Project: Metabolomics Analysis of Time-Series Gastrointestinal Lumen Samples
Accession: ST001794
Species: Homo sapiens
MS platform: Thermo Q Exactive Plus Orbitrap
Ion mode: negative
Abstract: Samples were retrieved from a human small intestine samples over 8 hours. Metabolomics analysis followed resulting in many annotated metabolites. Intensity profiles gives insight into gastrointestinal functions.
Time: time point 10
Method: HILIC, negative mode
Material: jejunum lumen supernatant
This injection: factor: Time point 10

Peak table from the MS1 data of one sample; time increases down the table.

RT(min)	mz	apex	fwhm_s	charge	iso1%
2.94	129.0176	2.7e5	13	-	-
2.94	84.0075	2.5e5	16	-	-
2.94	269.6271	2.2e5	6	2	34
2.94	223.0598	1.9e5	8	-	-
2.94	255.1339	1.9e5	5	-	-
2.94	232.9300	1.8e5	12	1	14
2.94	315.1442	1.7e5	5	2	28
2.94	173.9610	1.7e5	7	-	-
2.94	96.9584	1.7e5	5	-	-
2.94	265.0089	1.7e5	4	-	-
2.94	245.0655	1.7e5	5	-	-
2.94	236.0060	1.6e5	4	-	-
2.94	195.0284	1.5e5	7	-	-
2.94	293.1312	1.4e5	4	2	37
2.94	117.9270	1.3e5	7	-	-
2.94	308.1363	1.3e5	6	2	40
2.94	243.0498	1.3e5	6	-	-
2.94	140.9844	1.3e5	22	-	-
2.94	301.1284	1.2e5	5	-	-
2.94	181.0491	1.2e5	8	-	-
2.94	220.5087	1.2e5	4	-	-
2.94	243.0763	1.1e5	5	-	-
2.94	317.1129	1.0e5	6	-	-
2.94	385.1676	9.5e4	6	-	-
2.94	267.0863	8.9e4	8	-	-
2.95	103.0384	5.7e5	5	-	-
2.95	112.9839	5.0e5	9	-	-
2.95	183.0648	4.7e5	6	1	10
2.95	194.9954	4.1e5	6	-	-
2.95	184.0600	3.8e5	4	1	6
2.95	204.0652	3.4e5	6	-	-
2.95	324.1491	2.3e5	6	2	38
2.95	463.3049	1.9e5	6	1	34
2.95	192.0651	1.8e5	9	-	-
2.95	237.0756	1.4e5	7	-	-
2.95	265.0708	1.2e5	8	-	-
2.95	567.2978	9.7e4	4	-	-
2.95	197.0441	9.2e4	8	-	-
2.95	145.9220	9.1e4	126	-	-
2.95	419.3151	9.1e4	6	-	-
2.95	239.0913	8.7e4	6	-	-
2.96	367.1019	1.6e5	10	-	-
2.96	115.0384	1.0e5	9	-	-
2.96	210.0758	9.4e4	7	-	-
2.96	286.1396	8.3e4	6	-	-
2.97	153.0177	9.7e4	28	-	-
2.98	446.2895	1.9e5	10	1	37
2.98	220.0601	1.8e5	7	1	16
2.98	85.0027	1.1e5	82	-	-
2.98	197.0805	8.7e4	6	-	-
2.98	254.0659	6.0e5	6	1	14
2.98	215.0547	2.7e5	7	-	-
2.99	89.0228	6.1e5	7	-	-
3.00	119.0304	3.0e5	3	-	-
3.00	154.0129	2.6e5	6	-	-
3.00	134.8930	2.3e5	23	-	-
3.00	139.0365	1.1e5	3	-	-
3.00	225.0755	5.9e5	8	1	15
3.00	133.9900	2.5e5	1	-	-
3.00	276.1108	1.6e5	5	1	11
3.00	540.2618	1.1e5	11	-	-
3.01	164.9847	5.3e5	7	1	5
3.01	255.0862	1.1e5	14	-	-
3.02	221.9015	8.8e4	25	-	-
3.03	116.9269	4.4e5	2	-	-
3.03	143.0332	1.2e5	13	-	-
3.04	112.9839	4.3e5	2	-	-
3.04	169.8324	3.4e5	24	-	-
3.04	167.8351	2.8e5	63	-	-
3.04	241.1182	2.1e5	7	1	13
3.04	236.0916	1.2e5	11	1	16
3.05	160.9339	1.7e5	29	-	-
3.05	125.0421	1.7e5	5	1	7
3.05	80.9635	9.7e4	8	-	-
3.07	144.9218	6.3e5	2	-	-
3.08	103.0384	2.2e5	2	1	6
3.09	207.0497	2.4e5	5	1	8
3.09	171.8300	1.6e5	25	-	-
3.09	116.9269	3.2e5	4	-	-
3.10	144.9218	6.6e5	2	-	-
3.10	161.0439	6.3e5	6	1	8
3.10	239.0761	2.3e5	5	1	9
3.10	229.0472	1.2e5	5	-	-
3.10	112.9839	3.9e5	6	-	-
3.11	187.0597	1.7e5	10	-	-
3.12	134.0595	1.3e5	7	-	-
3.13	181.0603	2.9e5	7	1	10
3.13	144.0650	2.6e5	7	1	9
3.13	251.0761	2.5e5	5	-	-
3.13	84.0075	1.9e5	15	-	-
3.14	196.0601	2.3e5	7	1	10
3.14	213.0391	1.1e5	6	-	-
3.14	170.0443	1.0e5	6	-	-
3.16	188.0913	1.9e5	6	1	10
3.16	356.0433	1.2e5	11	1	18
3.16	169.0491	2.6e5	7	-	-
3.16	156.0286	1.2e5	4	-	-
3.17	112.9839	3.8e5	2	1	3
3.20	116.9268	2.9e5	1	-	-
3.21	144.9218	6.4e5	6	-	-
